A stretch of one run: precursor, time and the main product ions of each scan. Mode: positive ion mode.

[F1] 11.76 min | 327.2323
strong (>30%): 291.3123 309.3238
medium (5-30%): 161.1555 163.1685 185.1658 199.2152 205.2427 213.2164 225.2397 227.2373 267.2946 271.2755 281.3112 285.3098 299.2997
weak (<5%): 121.1622 133.1519 147.1862 171.1329 173.1985 175.2117 193.2134 207.2240 219.2212 223.2481 229.2138 231.2437 239.2494 241.2814 243.2535 245.2791 247.2676 251.0907 257.2314 263.3160 265.2070

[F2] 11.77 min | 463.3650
strong (>30%): 376.3165
medium (5-30%): 418.4230 445.3143 446.3252 454.8456
weak (<5%): 168.9401 184.1206 235.1399 237.1946 254.2575 323.3399 327.2191 348.3571 349.3396 350.3808 365.3171 370.9949 375.3799 377.1893 385.3004 387.2708 400.2183 404.3657 405.3611 407.2519 417.3812 419.3407 427.4094 428.3138 431.2933 433.3504 435.4344 444.4323

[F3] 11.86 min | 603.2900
strong (>30%): 269.2585 287.2698 361.3388 585.4188
medium (5-30%): 317.0933 335.1326 343.3394 441.3439 489.3093 490.4991 586.4226 594.6669
weak (<5%): 154.9867 189.1801 203.2192 243.2035 259.2875 261.1149 271.2614 299.1810 325.3396 401.2030 415.2829 449.3780 462.5627 463.4489 464.7146 465.4811 498.2329 503.3059 511.3079 540.5060 545.4088 555.3571 584.5674 595.5927

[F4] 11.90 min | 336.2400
strong (>30%): 318.2631
medium (5-30%): 291.2968 319.2987
weak (<5%): 168.0219 220.2311 224.1307 235.2065 252.2000 266.2314 276.3257 278.1965 280.1858 300.2776 304.2729 308.3842 317.3440

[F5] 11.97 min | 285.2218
strong (>30%): 267.2767
medium (5-30%): 171.1670 183.1949 201.1590 215.1850 241.2270
weak (<5%): 129.1549 131.1434 143.0882 145.1528 157.1168 169.1161 173.0378 187.0975 189.1818 197.1141 199.2193 211.1843 213.1663 225.2786 227.2733 229.2593 239.2430 243.2404 249.2766 253.2256 256.2837 268.2055

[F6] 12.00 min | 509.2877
strong (>30%): 337.3311 491.3786 500.9915 509.2940
medium (5-30%): 358.7114 388.1247 396.4844 417.4118 430.9447 437.7375 473.3944 477.3029 492.4180
weak (<5%): 184.0879 221.2297 243.2258 326.3778 327.3138 338.2537 353.2633 373.4566 375.0744 388.7654 391.3830 395.0582 397.3142 432.0116 446.3982 449.4469 451.3820 453.0540 459.6960 464.4841 478.1963 487.3712 500.1431

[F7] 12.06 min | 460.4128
strong (>30%): 321.2973 348.3318 442.3456
medium (5-30%): 140.1122 172.1790 289.3071 347.4147 349.2972 362.3398 397.2943 400.3782 404.3164 415.2992 428.2812 443.3092 451.4863
weak (<5%): 235.2885 288.2149 293.2561 325.3049 329.3569 343.3040 355.3372 358.3221 359.3242 360.1827 372.2628 379.4012 384.4332 386.2827 401.4320 410.4291 424.3214 425.3700 429.4243 452.4158

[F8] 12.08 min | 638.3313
strong (>30%): 184.1832 580.5847 620.5115 621.4603 629.7614
medium (5-30%): 315.0880 334.8720 339.0199 368.2559 374.9476 406.0094 406.7120 422.2307 442.0952 463.6575 497.4552 523.6704 537.4051 547.5504 550.5876 556.2076 582.5161 587.0225 590.3121 592.8334 593.7231 594.4775 596.6431 599.8068 602.7446 604.7482 606.4403 616.5507 627.2329 630.6090 632.3868

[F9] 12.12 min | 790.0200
strong (>30%): 133.0860
medium (5-30%): 90.0632 102.0677 117.0914 121.0650 124.0808 131.0703 134.0894 147.0805 165.0910 175.0964 177.1120 247.2055 248.2090 291.2321 292.2355
weak (<5%): 91.0643 113.0598 115.0760 122.0683 149.0961 159.1018 163.1115 166.0949 176.1007 178.1159 191.1062 193.1242 199.1247 209.1175 221.1382 273.2213 283.1795 289.2524 293.2376 335.2596

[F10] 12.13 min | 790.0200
strong (>30%): 781.0383
medium (5-30%): 330.9791 353.0824 717.9402 759.0125 781.7159
weak (<5%): 177.2108 221.2536 229.7949 251.9248 274.1599 291.2314 292.3580 309.0333 317.3309 331.8252 335.1311 354.0490 375.1302 397.3784 560.6430 661.8947 706.3447 718.7115 737.0397 759.7430 771.8488 772.7848

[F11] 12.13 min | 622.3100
strong (>30%): 133.0859 184.0735
medium (5-30%): 121.0653 134.0899 156.2030 247.2046 270.2295 362.2778 436.4284 610.0860
weak (<5%): 91.9491 95.8969 159.8270 172.1379 174.2037 233.0173 293.3113 294.8585 352.8631 517.3836 538.5031

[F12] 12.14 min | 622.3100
strong (>30%): 362.3587 574.2466 604.4571 616.1960
medium (5-30%): 307.9056 361.3760 586.6483 601.5430 610.7259 613.7097
weak (<5%): 184.1726 252.1039 287.3237 288.2976 295.9917 317.3820 322.2881 323.2692 333.3978 335.1606 351.9202 355.4201 363.1390 364.0671 375.0215 375.8435 399.6749 404.8157 419.3340 433.9767 478.1309 481.4560 527.9338 562.2562 564.5430 605.5343

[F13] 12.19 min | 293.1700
strong (>30%): 109.1489 127.1552 149.0781 275.2891
medium (5-30%): 167.0944 237.1917 257.3050
weak (<5%): 95.1210 123.0828 135.1266 151.1659 173.2174 177.2274 188.2094 209.2231 210.9114 219.2411 233.2656 235.2884 247.2988 251.2387 261.3101 265.2544 276.0980

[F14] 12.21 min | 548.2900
strong (>30%): 363.3394 530.3198
medium (5-30%): 361.3236 362.3718 443.3661 499.9417 541.9745
weak (<5%): 271.3190 289.3362 450.3820 500.7693 531.1196

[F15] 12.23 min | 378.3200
strong (>30%): 361.2691
medium (5-30%): 145.1130 217.0890 289.2604

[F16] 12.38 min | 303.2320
strong (>30%): 285.3380
medium (5-30%): 201.2306 233.2440 257.3035 267.3281
weak (<5%): 105.1131 149.1703 153.1718 161.2109 169.1581 173.1753 175.2082 183.2064 187.2175 191.2459 193.2135 199.1695 205.1412 207.2292 215.2200 219.1748 221.1998 241.2731

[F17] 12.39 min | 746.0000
strong (>30%): 133.0859 177.1120
medium (5-30%): 90.0631 102.0677 117.0911 121.0648 131.0704 134.0892 147.0804 165.0911 175.0965 178.1156 221.1380 247.2057 248.2085 291.2320 292.2351
weak (<5%): 113.0598 122.0678 124.0802 135.0889 146.0934 148.0842 155.0995 159.1025 166.0952 184.0741 191.1077 192.1077 209.1173 211.1327 219.1227 222.1432 273.2202 293.2421 688.3740

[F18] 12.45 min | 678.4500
strong (>30%): 670.1140
medium (5-30%): 330.8546 352.9327 607.1301 630.9371 661.5719
weak (<5%): 177.0626 199.0726 221.1245 265.0854 291.2204 295.7022 308.9412 317.3734 320.6659 335.2304 373.2531 374.7310 397.0013 402.7716 419.0496 537.7970 573.2731 626.2914 643.4886 648.0149 658.3630 660.5586 667.1442 670.9614

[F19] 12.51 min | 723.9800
strong (>30%): 133.0859
medium (5-30%): 90.0633 102.0675 117.0914 121.0650 131.0704 134.0892 147.0804 165.0906 175.0966 177.1118 178.1153 221.1385 247.2056 248.2091 291.2318 292.2351
weak (<5%): 113.0599 122.0681 124.0806 135.0901 149.0967 155.0988 166.0952 176.1005 191.1053 193.1219 199.1258 207.1387 209.1167 210.1209 219.1206 273.2213 274.2242 293.2378 335.2609

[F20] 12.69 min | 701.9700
strong (>30%): 133.0860 177.1120
medium (5-30%): 90.0632 102.0676 117.0912 121.0650 131.0703 134.0892 147.0802 165.0910 175.0970 247.2055 248.2089 291.2320 292.2354
weak (<5%): 113.0596 122.0689 124.0799 146.0935 149.0964 163.1114 166.0939 176.0990 178.1158 184.0727 199.1252 209.1165 210.1217 221.1384 265.1685 273.2242 293.2349 317.2436 381.1714 616.5436 683.4036

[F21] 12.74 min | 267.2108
strong (>30%): 183.1422 197.1081 211.1242 249.2328
medium (5-30%): 109.1368 141.1294 155.2026 169.0975 171.1023 185.0492 193.1501 199.1270 209.2080 225.1874 231.2566 235.2233 239.2970
weak (<5%): 95.1265 111.1271 117.1230 123.1337 129.0515 133.0975 143.1359 149.1519 153.1118 157.2033 161.1364 165.1377 177.1219 187.2080 189.2055 191.2194 198.0090 201.2063 211.8804

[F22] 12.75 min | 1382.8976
strong (>30%): 133.0861 247.2058 291.2323
medium (5-30%): 113.0598 117.0912 121.0650 131.0706 135.0806 147.0806 149.0963 163.1120 165.0909 175.0964 177.1122 191.1060 273.2205 1295.6350
weak (<5%): 91.0544 115.0753 119.0853 159.1004 161.0941 193.1223 207.1363 209.1165 261.2207 267.2055 289.2530 567.3115 640.6138 1111.8949 1233.5746 1243.9843 1257.6556 1258.2325 1287.1871

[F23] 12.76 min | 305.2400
strong (>30%): 269.2943 287.3151
medium (5-30%): 121.1202 135.1380 149.1586 163.1464 189.2187 191.1950 202.1943 203.2272 223.2377 235.2261 245.2714 249.2650 268.2966 285.2937 286.3120
weak (<5%): 81.1112 109.1066 123.1479 136.0850 175.1698 184.1064 185.1738 188.1816 193.1337 207.2112 209.2657 220.2405 231.2609 234.2079 243.2735 248.3143 258.2536 267.2874 288.1844

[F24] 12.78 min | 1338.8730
strong (>30%): 133.0860 247.2056 291.2320
medium (5-30%): 113.0596 117.0911 121.0649 131.0703 135.0807 147.0805 149.0958 163.1119 165.0911 175.0966 177.1120 273.2191
weak (<5%): 91.0545 93.0700 115.0758 119.0858 123.0798 135.1167 159.1007 161.0963 167.1067 175.1107 191.1057 193.1220 209.1197 261.2204 289.2537 718.5122 1233.5369 1257.7050 1295.6306 1296.5337 1297.4437

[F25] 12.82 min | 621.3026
strong (>30%): 361.3560 603.3960
medium (5-30%): 269.1804 287.2584 573.0924 615.2787
weak (<5%): 269.8206 317.2587 321.1227 335.3071 379.4252 415.3232 432.8310 442.3543 476.5694 477.3751 547.5707 564.3442 574.2545 585.4937 589.3760 604.5446 612.9348 613.5767

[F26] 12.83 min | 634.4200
strong (>30%): 121.0651 133.0861 177.1122 247.2059 291.2325
medium (5-30%): 102.0677 117.0913 124.0809 131.0704 147.0804 149.0967 165.0912 175.0966 209.1166
weak (<5%): 91.0538 93.0705 101.9224 113.0599 119.0479 135.0803 146.0931 149.9174 161.0958 163.1125 167.1040 184.0733 191.1068 193.1223 221.1387 248.2062 273.2220 335.2603 491.7736 531.8778

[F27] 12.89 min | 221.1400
strong (>30%): 147.0806 151.0756 165.0912
medium (5-30%): 99.0807 119.0494 123.0443 135.0807 137.0599 149.0599 149.0963 161.0963 161.1326 165.0547 175.1121 179.1069 193.1224 203.1431
weak (<5%): 163.1118

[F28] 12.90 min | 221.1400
strong (>30%): 133.1626 155.1627 165.1258 177.1434 203.2061
medium (5-30%): 99.1137 137.1534 151.1393 161.1153 163.1895 175.1137
weak (<5%): 89.0889 121.1064 131.1558 135.1646 143.0072 149.1964 151.9802 155.8212 165.9827 180.0062 186.0296 189.2382 204.1782

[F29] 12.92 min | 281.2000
strong (>30%): 207.1219 263.2400
medium (5-30%): 149.1367 150.0490 151.1689 193.2076 205.1523 206.1358 235.2845 245.2732
weak (<5%): 109.1160 127.0620 133.1117 137.1789 141.1471 146.9552 155.1631 157.1491 167.0266 183.1905 185.2073 197.2370 199.1935 203.2212 208.0654 219.2555 225.2269 237.2408 239.2906 251.2440 264.3305

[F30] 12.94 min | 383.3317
strong (>30%): 365.3349
medium (5-30%): 163.2093 247.2929 261.3189 281.2930 309.2579 323.3360 327.2754 337.3729 338.3732 351.2724 366.3798
weak (<5%): 135.1224 139.1756 155.1705 157.1980 161.1978 169.2107 171.2206 183.1875 197.1917 205.2320 213.2158 243.1993 248.2467 255.2339 285.2937 294.7343 307.2605 311.3410 325.3837 339.3538 348.2998 355.4256 367.3704 375.2949

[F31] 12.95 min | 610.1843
strong (>30%): 121.0650 133.0860 149.0450 221.0843 281.0515 285.0100 299.0621 355.0702 505.2026
medium (5-30%): 102.0676 128.0709 131.0703 147.0804 165.0913 167.0555 177.1122 184.0732 225.0430 239.0949 261.2215 266.9991 268.9772 305.2479 344.9766 400.9850 415.0365 418.9959
weak (<5%): 93.0700 113.0601 117.0911 124.0808 134.0897 135.0806 149.0965 175.0961 262.2231

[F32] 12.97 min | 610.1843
strong (>30%): 355.1815 557.7116
medium (5-30%): 221.1816 371.1530 505.3272 523.3461 526.4315 569.5435 592.4857 604.4575
weak (<5%): 229.7567 251.7577 273.9160 281.1589 305.7013 320.7010 337.9754 349.8771 360.1102 382.0436 392.9437 394.0261 407.6992 422.3097 437.1282 451.6613 469.4868 490.5090 558.6454 575.1624 577.2778 589.8911 591.7821 593.3896 598.7515 599.6996

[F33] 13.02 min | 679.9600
strong (>30%): 121.0652 133.0861 247.2060
medium (5-30%): 90.0634 102.0677 117.0913 122.0682 124.0808 131.0705 134.0892 147.0808 149.0965 165.0914 175.0963 177.1120 178.1157 248.2085 291.2323 292.2357
weak (<5%): 113.0600 119.0842 121.8567 135.0813 135.0889 159.9455 163.1130 164.8703 166.0946 191.1058 203.1975 209.1164 221.1378 273.2253 293.2372 488.7726 502.0508

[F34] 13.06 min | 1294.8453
strong (>30%): 133.0860 247.2056 291.2319
medium (5-30%): 113.0597 117.0911 121.0647 131.0704 135.0805 147.0804 149.0961 163.1117 165.0909 175.0962 177.1123 273.2218
weak (<5%): 91.0537 93.0699 94.9196 107.0860 115.0758 119.0860 135.1181 167.1087 175.1127 191.1062 193.1216 209.1186 211.1328 235.1335 245.1930 261.2218 289.2509 491.9383 587.6012 1234.3698 1258.4980

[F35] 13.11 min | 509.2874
strong (>30%): 337.3008
medium (5-30%): 417.3600 473.3238 491.2863 501.0186
weak (<5%): 263.2932 337.9965 451.3055 461.7067 474.3197 492.3941

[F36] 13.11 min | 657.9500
strong (>30%): 133.0860
medium (5-30%): 90.0634 102.0679 117.0913 121.0649 124.0809 131.0705 134.0894 147.0806 165.0911 175.0967 177.1120 178.1163 221.1368 247.2055 248.2096 291.2322 292.2350
weak (<5%): 91.0640 122.0684 135.0905 148.0843 149.0956 155.1013 166.0938 169.9118 176.0993 200.9904 209.1172 211.1337 229.1349 271.0761 273.2206 293.2389 335.2558 604.1758

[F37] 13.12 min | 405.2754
strong (>30%): 169.1602 187.1923 292.2407
medium (5-30%): 135.0922 155.1252 170.1647 219.1688 235.1583
weak (<5%): 94.0750 113.0653 136.0640 137.1228 149.0864 151.1191 153.1480 154.1143 165.1663 171.1728 175.1224 205.1515 236.1851 237.1529 387.3559 396.3452 396.9595

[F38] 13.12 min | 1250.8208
strong (>30%): 133.0859 247.2056 291.2322
medium (5-30%): 113.0601 117.0906 121.0649 131.0702 135.0801 147.0805 149.0958 163.1114 165.0909 175.0963 177.1117 273.2203
weak (<5%): 91.0542 115.0756 173.0973 177.1275 191.1052 193.1230 207.1396 209.1167 261.2231 289.2521 332.0645 353.0431 426.9170 437.8662 446.4785 642.9424 740.2834 898.9837 992.3969 1159.8190 1233.4186

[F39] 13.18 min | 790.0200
strong (>30%): 133.0860
medium (5-30%): 90.0633 102.0674 113.0598 117.0909 121.0649 124.0807 131.0705 134.0893 147.0805 165.0907 175.0967 177.1119 178.1152 221.1384 247.2057 248.2086 291.2319 292.2355
weak (<5%): 115.0756 117.0502 122.0679 132.0743 135.0805 146.0932 148.0836 149.0959 155.0981 166.0946 191.1070 209.1165 210.1230 235.1298 249.2131 273.2202 293.2401

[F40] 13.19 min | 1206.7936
strong (>30%): 133.0860 247.2058 291.2321
medium (5-30%): 117.0912 121.0650 131.0706 147.0806 149.0959 163.1120 165.0911 175.0958 177.1124 191.1074 273.2217
weak (<5%): 91.0546 113.0603 115.0756 119.0852 135.0806 135.1165 161.0964 189.1284 193.1236 205.2101 207.1003 209.1176 261.2220 289.2544 317.2505 527.5789 567.3662 584.5065 703.0580 832.2872 1111.6633 1159.7609

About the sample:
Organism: Mus musculus; MERS coronavirus
Instrument: LTQ Orbitrap Velos
Sample: time: day 2; strain: C57BL/6J-hDPP4; treatment: icMERS-CoV MA1 infection, 5x10^4 pfu; material: lung; method: lipidomics LC-MS/MS positive mode, LTQ Orbitrap Velos, HSS T3; dose: 5x10^4 pfu
Project: Mouse lung lipidome response to an icMERS coronavirus MM001
Keywords: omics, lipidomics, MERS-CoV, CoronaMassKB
